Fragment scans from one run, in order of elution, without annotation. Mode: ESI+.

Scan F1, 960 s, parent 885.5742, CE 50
[885.5574,100]
[942.6998,76]
[3258.1021,98]

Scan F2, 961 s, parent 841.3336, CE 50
[400.1606,21]
[445.2099,18]
[466.2772,18]
[467.1887,32]
[538.2268,29]
[553.3100,48]
[607.3544,17]
[621.3489,20]
[637.3327,28]
[654.3582,100]
[655.3627,33]
[656.3678,28]
[693.3853,19]
[726.3835,17]
[749.4399,22]
[750.4349,25]
[767.4379,87]
[768.4463,30]
[772.4291,31]
[772.9272,22]
[775.4391,18]
[795.4075,19]
[808.4440,21]
[813.4094,19]
[820.4839,37]

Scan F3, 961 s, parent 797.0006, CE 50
[400.1615,24]
[445.2073,32]
[466.2819,24]
[467.1895,42]
[484.2820,23]
[497.2112,20]
[524.2434,34]
[538.2252,25]
[553.3106,42]
[554.2987,20]
[637.3212,42]
[654.3585,100]
[655.3624,36]
[656.3716,36]
[693.3792,20]
[726.3848,24]
[749.4406,30]
[767.4388,94]
[768.4322,26]
[772.4299,21]
[772.9238,20]
[773.4208,24]

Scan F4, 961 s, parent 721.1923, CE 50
[654.3607,60]
[718.4889,100]

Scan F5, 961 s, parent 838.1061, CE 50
[110.0715,100]
[136.0763,32]
[139.0761,23]
[220.0341,25]
[651.6599,24]

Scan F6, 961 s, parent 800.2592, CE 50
[654.3549,100]

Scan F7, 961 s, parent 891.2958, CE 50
[400.1616,29]
[425.2167,24]
[445.2092,25]
[467.1838,28]
[476.2625,28]
[484.2888,23]
[497.2122,25]
[524.2499,32]
[546.2608,25]
[553.3101,53]
[554.2983,24]
[637.3268,32]
[654.3572,100]
[655.3646,48]
[693.3844,28]
[726.3882,23]
[729.4011,23]
[749.4385,43]
[750.4387,34]
[767.4397,96]
[768.4481,48]
[772.9292,23]
[773.4202,23]
[775.4267,22]
[813.4274,26]
[820.4859,40]
[866.5048,44]
[867.5086,33]

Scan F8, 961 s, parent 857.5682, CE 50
[406.0896,100]
[494.1259,93]
[580.0299,94]

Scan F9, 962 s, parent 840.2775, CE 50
[451.8280,100]
[540.6416,90]

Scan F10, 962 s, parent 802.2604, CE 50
[641.2933,90]
[800.3074,100]

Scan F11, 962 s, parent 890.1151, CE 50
[400.1651,29]
[405.2235,21]
[412.2249,30]
[441.1900,21]
[445.2122,22]
[467.1879,25]
[484.2858,22]
[526.2767,19]
[527.7979,19]
[535.8156,23]
[553.3115,49]
[554.2827,21]
[637.3352,27]
[654.3563,80]
[655.3658,32]
[708.3737,20]
[729.4130,23]
[749.4353,37]
[767.4434,100]
[768.4376,42]
[772.4224,24]
[772.9266,27]
[791.4333,21]
[795.4140,25]
[813.4194,29]
[820.4835,29]
[828.4431,24]
[866.5135,43]

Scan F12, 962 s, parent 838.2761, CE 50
[110.0713,100]
[120.0807,61]
[129.1027,44]
[209.0586,25]
[259.9146,26]

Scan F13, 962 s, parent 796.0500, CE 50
[485.2081,100]

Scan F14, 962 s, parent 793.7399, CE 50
[110.0718,100]
[355.7661,74]
[381.3311,76]
[419.3311,76]

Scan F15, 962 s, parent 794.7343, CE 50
[84.0807,62]
[86.0970,50]
[110.0715,100]
[120.0813,74]
[166.0818,46]
[610.2565,46]

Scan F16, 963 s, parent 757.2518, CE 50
[412.2196,37]
[467.1898,47]
[497.2209,37]
[524.2486,48]
[593.3205,36]
[642.3583,31]
[654.3586,100]
[693.3997,40]
[708.3645,35]
[710.9490,42]
[719.1138,34]

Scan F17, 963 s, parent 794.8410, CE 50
[580.1094,100]

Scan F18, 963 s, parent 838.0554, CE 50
[475.5184,93]
[642.5833,100]

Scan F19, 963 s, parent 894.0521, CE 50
[436.2259,66]
[486.1430,53]
[528.2460,67]
[654.3527,100]
[656.3621,61]

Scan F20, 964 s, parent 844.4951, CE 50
[553.3063,95]
[654.3660,100]

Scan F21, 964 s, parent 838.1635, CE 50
[110.0711,100]
[129.1026,61]
[228.4289,54]
[236.1669,33]

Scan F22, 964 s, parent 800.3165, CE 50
[584.0449,78]
[654.3685,100]

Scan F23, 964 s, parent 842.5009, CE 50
[553.3058,99]
[767.4351,100]
[840.4459,96]

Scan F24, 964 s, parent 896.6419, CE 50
[554.2872,58]
[654.3644,79]
[729.4088,64]
[767.4444,100]

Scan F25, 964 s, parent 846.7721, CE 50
[572.6189,51]
[654.3603,100]
[767.4352,67]
[841.1191,80]

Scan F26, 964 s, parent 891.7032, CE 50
[441.1956,33]
[451.2346,33]
[476.2658,36]
[553.3068,43]
[627.3275,37]
[637.3398,33]
[654.3595,88]
[655.3654,44]
[736.3964,34]
[767.4416,100]
[768.4603,39]
[795.4228,36]
[820.4770,37]
[823.4036,46]
[831.4346,38]

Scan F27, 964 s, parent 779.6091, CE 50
[510.9714,100]

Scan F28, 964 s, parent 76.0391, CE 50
[40.2476,100]
[46.6314,83]
[47.7575,90]
[76.0392,89]

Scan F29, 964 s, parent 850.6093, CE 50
[654.3634,61]
[693.3553,59]
[767.4450,100]
[811.9948,59]

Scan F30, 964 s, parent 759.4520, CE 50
[654.3624,100]
[735.1449,58]

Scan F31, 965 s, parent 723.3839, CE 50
[457.7561,49]
[721.4234,100]

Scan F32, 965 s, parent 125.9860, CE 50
[62.0116,40]
[96.1011,38]
[108.0444,100]

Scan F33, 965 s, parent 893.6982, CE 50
[507.2487,31]
[524.2497,47]
[654.3535,73]
[655.3669,33]
[726.3888,36]
[728.4077,38]
[749.4340,38]
[767.4399,100]
[768.4375,40]
[770.4042,38]
[772.4224,45]
[772.9285,45]

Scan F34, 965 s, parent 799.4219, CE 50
[467.1876,46]
[553.3135,60]
[654.3555,100]
[767.4442,68]
[772.4238,51]

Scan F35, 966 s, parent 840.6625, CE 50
[400.1614,27]
[467.1882,54]
[524.2426,44]
[527.7953,27]
[528.2426,26]
[538.2255,41]
[546.2573,29]
[553.3098,71]
[554.2877,35]
[607.3392,37]
[637.3329,26]
[654.3595,92]
[655.3608,27]
[656.3737,30]
[667.3572,26]
[693.3863,36]
[726.3974,28]
[749.4423,32]
[751.4196,29]
[767.4446,100]
[768.4424,43]
[772.4257,41]
[773.4296,49]
[791.4195,34]
[813.4228,33]
[820.4781,34]
[828.4465,28]
[837.6279,26]

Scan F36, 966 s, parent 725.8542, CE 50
[84.0808,63]
[86.0961,42]
[110.0714,100]
[120.0809,42]
[263.0659,39]
[402.2559,43]

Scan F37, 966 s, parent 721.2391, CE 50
[441.5217,76]
[457.3449,67]
[654.3542,100]

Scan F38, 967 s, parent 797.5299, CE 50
[400.1663,25]
[412.2182,28]
[425.2146,27]
[441.1962,21]
[445.2091,24]
[467.1913,46]
[484.2855,26]
[497.2178,30]
[524.2458,40]
[538.2190,33]
[553.3116,60]
[607.3439,24]
[612.3887,22]
[635.3510,22]
[636.8427,31]
[637.3381,40]
[654.3582,100]
[655.3608,35]
[656.3693,35]
[684.8765,22]
[708.3629,31]
[737.3976,27]
[749.4363,35]
[750.4315,33]
[767.4343,96]
[768.4401,60]
[769.4423,22]
[773.4270,22]

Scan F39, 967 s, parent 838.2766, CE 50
[110.0711,100]
[120.0806,39]
[129.1025,42]
[201.9738,19]

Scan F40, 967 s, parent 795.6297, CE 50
[84.0806,69]
[86.0966,40]
[110.0715,100]
[129.1022,44]

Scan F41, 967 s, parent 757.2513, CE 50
[416.2130,25]
[467.1871,40]
[528.2432,29]
[528.8889,25]
[553.3099,39]
[554.2904,25]
[607.3705,25]
[636.8401,35]
[637.3243,25]
[654.3614,100]
[655.3580,60]
[693.3804,32]
[700.3969,25]

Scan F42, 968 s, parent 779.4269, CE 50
[456.2687,100]
[772.0598,94]

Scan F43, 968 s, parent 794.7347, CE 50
[84.0806,71]
[86.0964,85]
[99.0258,45]
[110.0715,100]
[137.1096,41]
[206.0767,43]

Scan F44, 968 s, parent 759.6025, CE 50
[413.4938,87]
[526.5126,100]
[710.3686,92]

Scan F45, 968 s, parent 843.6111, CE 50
[476.2471,32]
[477.2592,40]
[524.2479,32]
[618.0571,31]
[654.3615,84]
[767.4482,100]
[772.9324,31]

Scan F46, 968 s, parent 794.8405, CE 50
[84.0810,100]
[107.8820,67]
[110.0715,88]
[129.1026,62]
[646.5568,61]

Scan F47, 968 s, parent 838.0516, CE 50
[414.8211,70]
[448.4469,74]
[478.9899,83]
[512.8745,94]
[554.6852,96]
[596.0645,82]
[601.9852,100]
[618.2157,92]
[642.6668,84]
[672.1088,91]
[683.8258,88]
[691.7547,99]
[705.2472,85]
[709.4258,82]
[731.9029,95]
[737.8076,88]
[780.8890,72]
[816.7851,80]

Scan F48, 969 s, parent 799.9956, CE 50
[478.2253,60]
[553.3038,100]
[654.3613,77]
[750.7224,63]

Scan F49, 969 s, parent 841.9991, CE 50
[400.1596,31]
[441.1907,33]
[466.2791,35]
[467.1926,39]
[524.2471,35]
[525.2489,27]
[538.2255,30]
[553.3098,73]
[554.2993,37]
[607.3544,24]
[627.3301,23]
[637.3370,54]
[654.3530,100]
[655.3589,46]
[656.3616,27]
[657.3718,24]
[684.3972,23]
[749.4404,38]
[767.4353,94]
[768.4484,58]
[769.4473,25]
[772.4246,41]
[772.9327,52]
[775.4318,34]
[791.3971,25]
[808.4460,27]
[813.4135,41]
[820.4791,28]

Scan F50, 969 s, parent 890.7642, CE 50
[400.1607,22]
[445.2099,20]
[467.1874,30]
[467.2626,18]
[476.2617,21]
[524.2499,26]
[538.2279,24]
[546.2624,24]
[553.3079,46]
[554.3000,28]
[637.3331,25]
[654.3582,98]
[655.3616,36]
[656.3718,24]
[726.3838,20]
[749.4392,33]
[767.4438,100]
[768.4470,43]
[772.4188,36]
[772.9312,26]
[773.4248,27]
[775.4346,18]
[795.4114,20]
[813.4103,18]
[820.4869,32]
[828.4422,19]
[864.4759,19]
[866.5071,40]

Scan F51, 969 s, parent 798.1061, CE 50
[654.3553,100]

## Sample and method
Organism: Homo sapiens (uninfected)
Mass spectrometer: Thermo Orbitrap Exploris 240
Dose: 41 µM
Health: uninfected
Material: red blood cells
Time: 8 h
Run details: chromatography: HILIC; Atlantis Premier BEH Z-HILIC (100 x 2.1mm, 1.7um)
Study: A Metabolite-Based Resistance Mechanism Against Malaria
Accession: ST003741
